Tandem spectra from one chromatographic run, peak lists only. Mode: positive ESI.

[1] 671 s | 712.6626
464.519;96, 465.524;45, 478.531;10, 712.662;100

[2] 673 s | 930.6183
99.079;3, 229.144;3, 417.244;4, 577.521;3, 591.366;6, 707.453;5, 765.506;6, 881.573;5, 928.646;4, 930.615;100

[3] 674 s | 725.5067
148.998;100, 577.518;32, 578.527;11, 597.488;20, 599.505;58, 600.506;14, 601.510;11, 685.434;14, 723.488;22, 725.514;53

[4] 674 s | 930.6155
417.248;5, 475.288;3, 533.326;3, 591.365;4, 649.413;3, 707.467;3, 881.579;4, 907.616;3, 927.718;3, 930.619;100

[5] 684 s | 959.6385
475.290;4, 591.371;4, 649.417;4, 766.502;4, 882.577;4, 939.620;4, 957.165;5, 959.637;100

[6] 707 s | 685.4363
685.278;1, 685.436;100

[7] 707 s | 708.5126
439.205;12, 495.268;79, 496.271;27, 551.329;100, 552.332;39, 607.390;91, 608.396;44, 663.453;78, 664.456;35, 665.457;9

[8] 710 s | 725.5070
148.998;22, 577.513;8, 597.485;5, 599.508;9, 600.500;6, 685.435;100, 686.439;38, 687.443;9, 723.491;7, 725.508;11

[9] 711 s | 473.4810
106.066;14, 276.259;7, 291.279;18, 471.354;6, 473.484;100

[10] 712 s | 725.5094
148.999;48, 577.528;14, 597.488;9, 599.500;13, 600.506;14, 685.436;100, 686.437;43, 687.439;6, 723.486;7, 725.508;28

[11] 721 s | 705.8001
423.268;7, 452.286;5, 495.265;9, 551.331;8, 577.519;7, 641.514;8, 663.458;6, 690.129;8, 690.469;6, 705.799;100

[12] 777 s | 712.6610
119.086;6, 161.132;13, 240.269;4, 464.520;100, 465.526;37, 466.526;5, 478.533;5, 504.502;4, 552.527;4, 712.661;82

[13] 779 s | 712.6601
105.072;4, 161.133;9, 464.521;100, 465.524;37, 478.537;5, 480.516;7, 504.510;5, 552.533;7, 668.669;4, 712.660;76

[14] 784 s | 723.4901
148.998;100, 575.512;17, 576.508;12, 577.522;18, 597.485;33, 598.483;12, 599.503;23, 685.435;27, 721.476;18, 723.492;57

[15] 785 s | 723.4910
148.998;100, 467.255;13, 575.507;34, 577.520;25, 597.487;38, 598.487;16, 599.501;25, 685.432;12, 721.471;17, 723.493;42

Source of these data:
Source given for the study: food metagenome
MS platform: maXis
Preparation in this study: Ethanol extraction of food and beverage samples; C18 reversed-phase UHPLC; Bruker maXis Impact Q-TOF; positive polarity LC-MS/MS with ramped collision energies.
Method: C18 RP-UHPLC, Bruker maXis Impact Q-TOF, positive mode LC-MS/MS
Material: food and beverage
Extract: ethanol
Study: Global Foodomics dataset 3500
Tags: food
Accession: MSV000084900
